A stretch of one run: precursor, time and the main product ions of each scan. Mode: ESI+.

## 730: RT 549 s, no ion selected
 ProductMz        int
  766.4985        999
  680.3841        808
  740.5012        535
  767.5287        460
  794.5184        319
  681.3566        260
  768.5090        247
  741.4832        246
  795.5963        138
  792.5421        112
  812.4764        100
  738.4543         71
  769.5259         61
  816.4972         58
  796.5301         55
  793.5852         50
  682.3640         41
  742.4173         39
  788.5446         37
  813.4435         36
  765.4411         36
  817.4684         31
  764.4236         28
  790.5784         27
  840.4517         27
  822.7335         24
  841.5754         21

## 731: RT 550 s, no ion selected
 ProductMz        int
  766.4852        999
  680.3835        768
  740.4860        521
  767.4907        424
  681.3945        282
  794.5301        263
  768.5165        173
  741.4916        132
  795.5880         92
  769.4543         83
  682.3818         73
  788.4619         67
  812.5157         62
  792.4781         62
  816.5916         53
  764.5430         50
  738.4875         35
  742.5068         34
  793.5359         34
  796.5074         32
  814.4636         31

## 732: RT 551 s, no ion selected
 ProductMz        int
  766.5011        999
  680.3568        743
  740.4897        485
  767.5401        367
  794.6108        206
  681.3535        188
  741.4981        152
  768.5397        150
  795.5392        115
  792.5151         69
  769.4557         69
  742.6765         52
  738.4664         51
  788.4242         47
  812.5323         43
  816.4498         37
  682.4070         29
  840.4610         29
  796.5555         27
  793.6116         24
  790.6375         24
  844.6219         22
  739.5052         22

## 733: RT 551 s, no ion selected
 ProductMz        int
  766.4792        999
  680.3945        782
  740.5003        441
  767.4976        386
  794.5151        240
  681.3638        239
  768.5338        208
  741.4468        198
  795.5878        139
  792.5548         93
  769.4959         92
  812.4711         62
  738.4458         53
  682.3456         53
  816.5346         48
  796.4507         45
  814.5141         42
  793.4761         40
  788.5181         40
  742.3959         39
  739.3885         36
  764.4820         29
  813.4808         29
  765.6083         23
  840.5210         20

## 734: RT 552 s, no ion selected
 ProductMz        int
  766.5095        999
  680.3965        856
  740.4604        490
  767.4897        379
  794.5928        259
  681.3693        222
  768.5297        166
  741.5829        142
  795.5482        115
  792.5612         84
  682.3656         72
  769.4916         62
  812.5225         59
  764.6093         48
  816.5054         47
  738.4539         33
  814.5664         32
  790.6141         29
  813.6226         28
  788.5593         27
  817.5480         24
  765.6848         24

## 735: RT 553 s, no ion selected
 ProductMz        int
  766.5013        999
  680.3520        804
  740.4888        476
  767.5872        458
  794.5269        268
  681.3612        224
  741.5203        194
  768.4989        186
  795.5661        135
  792.4404        130
  682.3718         73
  769.5068         64
  793.6512         57
  788.4807         50
  812.5197         47
  796.5251         40
  790.5398         37
  813.5405         35
  764.5181         34
  816.6154         34
  765.4897         33
  742.4946         31
  770.5311         29
  738.4376         27
  814.4783         26
  817.5648         21
  683.4137         20

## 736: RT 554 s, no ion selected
 ProductMz        int
  766.5048        999
  680.3868        705
  740.5547        572
  767.4919        475
  681.4163        307
  794.6080        295
  768.5215        223
  795.5328        146
  741.4522        142
  792.5300        120
  682.3683         62
  738.3549         62
  816.4897         45
  793.5444         43
  764.6034         37
  813.4816         36
  812.4705         33
  788.4108         29
  796.6115         29
  769.5090         27
  789.6133         26
  841.5543         25
  742.5629         24
  739.3045         22
  840.5526         20

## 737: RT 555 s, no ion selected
 ProductMz        int
  766.4925        999
  680.3945        664
  740.4727        383
  767.5988        350
  794.5425        252
  681.3809        250
  768.5056        225
  741.4624        186
  795.5191        128
  682.3947         78
  738.4957         72
  792.4614         56
  742.4802         51
  817.4798         49
  764.4807         45
  769.5371         38
  814.5951         35
  816.6400         34
  812.5287         32
  788.5671         31
  796.6459         29
  739.4563         26
  790.5171         20

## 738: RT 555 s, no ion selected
 ProductMz        int
  766.5024        999
  680.3612        698
  767.4983        492
  740.5779        462
  794.5499        255
  681.3505        247
  768.5175        207
  741.4446        158
  792.4924        130
  795.5484        101
  769.5119         51
  816.4915         49
  812.4286         47
  793.6027         44
  682.3585         39
  738.4720         35
  788.5161         34
  840.4894         33
  742.4811         31
  764.4279         27
  739.5273         27
  814.4153         23
  817.5750         21

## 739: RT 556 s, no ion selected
 ProductMz        int
  766.4910        999
  680.3680        714
  740.4852        458
  767.5009        408
  681.3557        251
  794.5235        226
  768.5020        207
  741.4728        176
  795.4830        108
  769.4978         86
  682.3766         66
  812.5004         57
  793.4910         50
  816.4255         49
  792.5707         48
  788.4639         47
  738.4697         32
  813.5550         23
  790.5420         23
  796.5662         22
  764.6005         21
  840.5483         21
  742.5475         21

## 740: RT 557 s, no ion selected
 ProductMz        int
  766.4940        999
  680.3974        655
  740.4739        447
  767.4843        390
  681.3642        245
  794.5349        234
  768.5990        195
  741.4563        153
  792.4590        104
  795.6379         78
  788.5540         51
  790.4597         48
  769.4312         47
  682.4170         44
  738.5396         38
  764.5749         35
  789.4435         30
  742.4749         29
  812.4499         29
  816.4588         28
  817.6312         27
  813.3105         27
  793.4860         22
  840.4324         21

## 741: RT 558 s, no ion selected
 ProductMz        int
  766.4945        999
  680.3710        760
  740.4816        542
  767.5078        434
  794.5208        324
  681.3342        242
  768.5307        210
  741.4437        194
  795.5640        147
  792.5031         80
  812.5098         78
  738.4338         65
  764.5768         55
  788.4935         54
  793.5040         53
  816.4612         44
  769.5354         41
  682.2358         41
  817.6963         28
  790.5825         27
  796.5790         24
  742.4492         23
  845.6491         22
  739.4648         21

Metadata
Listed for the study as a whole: Homo sapiens, Mus musculus
MS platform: TSQ Altis
This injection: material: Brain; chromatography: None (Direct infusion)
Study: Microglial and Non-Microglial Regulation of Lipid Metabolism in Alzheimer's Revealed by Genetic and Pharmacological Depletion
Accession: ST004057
